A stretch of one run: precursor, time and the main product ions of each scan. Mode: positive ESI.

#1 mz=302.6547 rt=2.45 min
116.071:999 261.123:483 227.103:332 136.073:268 169.131:211 233.135:193 128.072:167 93.070:155 102.051:132 293.114:132 285.124:129 87.058:119 228.102:112 110.071:110 173.085:108 101.993:103 227.023:93 262.126:86 283.105:84 117.067:81 180.105:76 126.052:72 143.119:60 301.128:53 84.040:46 116.101:41

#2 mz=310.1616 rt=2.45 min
244.165:999 104.052:471 251.118:386 245.133:204 245.169:177 226.158:169 217.129:167 300.173:161 203.104:156 76.027:154 139.103:140 229.105:136 152.070:129 142.943:127 247.057:127 193.125:121 132.102:115 186.113:115 209.134:113 244.125:111 104.027:108 231.086:104 276.150:104 213.122:102 227.139:94 246.135:92 105.051:79 136.076:77 106.046:73 104.121:71 129.108:71 130.081:69 104.007:54

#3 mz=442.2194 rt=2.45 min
245.080:999 217.116:436 217.075:343 112.089:322 199.077:318 84.043:309 269.120:305 352.241:305 133.061:296 157.069:275 304.172:275 148.061:262 231.092:258 201.118:254 195.124:250 309.671:245 263.093:241 322.126:233 224.158:229 134.998:224 168.062:224 235.112:224 319.131:224 331.197:220 226.126:212 298.120:212 204.101:207 233.119:207 409.265:207 318.166:199 203.098:195 197.109:190 381.230:190 440.123:190 203.078:186 213.163:186

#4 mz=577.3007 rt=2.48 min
577.303:999 229.156:759 316.185:610 235.116:514 286.180:417 331.156:393 181.101:345 127.088:329 249.094:325 279.127:285 575.292:269 332.003:261 203.082:249 132.104:245 397.211:245 275.111:241 292.138:225 477.181:217 264.127:209 462.231:209 265.112:201 175.086:197 288.182:197 168.077:193 230.107:193 351.203:180 314.179:173 448.184:173 252.155:169 332.162:160 393.168:160 463.228:160 510.108:160 297.842:156 575.349:156 287.179:148

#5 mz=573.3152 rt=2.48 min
573.312:999 470.263:380 442.247:317 518.228:317 230.116:297 330.219:244 339.236:244 181.098:239 229.121:234 346.255:224 363.248:214 513.263:205 360.324:195 459.235:180 485.135:180 525.259:180 233.087:175 159.089:171 466.151:171 199.126:166 234.116:166 527.197:151 260.087:141 415.176:141 556.288:127 266.104:107 558.274:88 211.149:54

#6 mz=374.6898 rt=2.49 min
244.164:999 167.081:717 185.092:615 217.138:355 215.085:295 233.098:276 234.099:212 243.078:199 357.126:185 195.073:174 268.104:170 226.156:159 261.096:150 245.174:141 266.112:134 264.134:126 200.145:124 167.061:123 171.114:121 138.050:106 340.141:106 259.074:104 129.107:102 226.025:102 245.113:102 243.141:97 104.056:95 245.072:95 261.117:95 189.091:91 196.068:91 217.085:91 172.105:90 284.087:90 140.058:88 201.077:80

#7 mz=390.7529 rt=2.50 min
244.127:999 341.262:225 245.125:215 183.147:170 227.099:152 84.084:113 147.074:110 197.166:100 229.160:98 297.229:95 130.053:76 114.136:75 130.109:71 201.113:70 389.237:66 199.078:65 200.165:65 244.058:65 346.185:65 115.090:64 235.101:64 135.118:62 149.006:62 230.103:62 181.137:61 227.173:61 211.146:60 262.133:60 246.134:59 272.176:55 388.157:55 299.253:54 226.156:53 341.211:53 244.088:51 136.069:50

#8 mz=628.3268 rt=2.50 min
415.221:999 244.126:554 284.123:435 417.219:216 416.227:172 186.120:163 489.460:146 233.126:136 614.172:127 167.110:121 397.202:117 198.086:110 208.801:110 371.171:110 267.148:106 523.351:106 235.133:104 493.243:104 341.167:98 395.488:98 508.265:93 566.970:91 441.280:85 401.472:78 279.881:76 313.074:76 375.110:76 397.225:72 470.199:72 285.113:70 318.158:70 498.229:70 611.283:70 217.078:68 273.132:68 437.263:68

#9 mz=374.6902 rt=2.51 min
244.165:999 233.097:358 261.094:311 167.084:263 243.078:224 217.133:170 185.095:135 234.098:123 215.086:114 331.118:113 341.134:96 136.075:92 340.133:91 159.097:81 229.140:69 244.093:69 245.116:63 84.044:61 178.133:61 186.094:61 237.148:61 355.190:61 116.107:59 245.182:59 112.078:58 251.111:56 246.159:54 261.040:54 245.156:54 101.068:53 226.155:53 173.099:52 326.125:52 129.094:49 176.094:49 357.240:49

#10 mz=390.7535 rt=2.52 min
244.130:999 245.134:219 101.070:163 372.182:156 246.110:137 199.121:135 204.994:130 196.129:127 181.133:122 227.107:122 197.165:120 129.101:118 228.175:118 373.191:118 162.095:108 185.164:101 228.125:98 263.141:96 352.193:96 270.198:94 136.077:86 169.130:82 149.030:62

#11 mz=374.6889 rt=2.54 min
244.166:999 233.098:329 167.084:260 340.130:157 245.167:141 185.098:141 168.091:110 217.133:104 215.085:98 178.052:68 243.075:68 245.129:67 102.058:56 341.134:56 235.088:55 247.126:55 234.096:53 163.905:49 167.045:44 122.051:43 358.164:42 147.103:42 186.121:42 246.170:41 360.188:40

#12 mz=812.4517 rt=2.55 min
528.305:999 217.120:923 812.459:918 318.170:784 312.198:732 285.158:422 596.353:291 211.142:246 199.099:233 294.178:202 294.163:194 598.168:194 553.675:189 282.079:186 251.138:181 313.195:163 187.080:157 528.217:155 625.206:152 184.151:150 217.077:147 674.383:142 226.120:134 579.343:131 183.153:123 216.138:121 441.190:121 440.151:118 575.326:118 529.296:115 553.320:115 530.289:105 704.435:105 278.049:102 519.153:102 629.335:102

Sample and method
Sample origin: Staphylococcus aureus
Mass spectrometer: maXis
Material: bacterial isolate extract
Clinical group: atopic dermatitis
Extract: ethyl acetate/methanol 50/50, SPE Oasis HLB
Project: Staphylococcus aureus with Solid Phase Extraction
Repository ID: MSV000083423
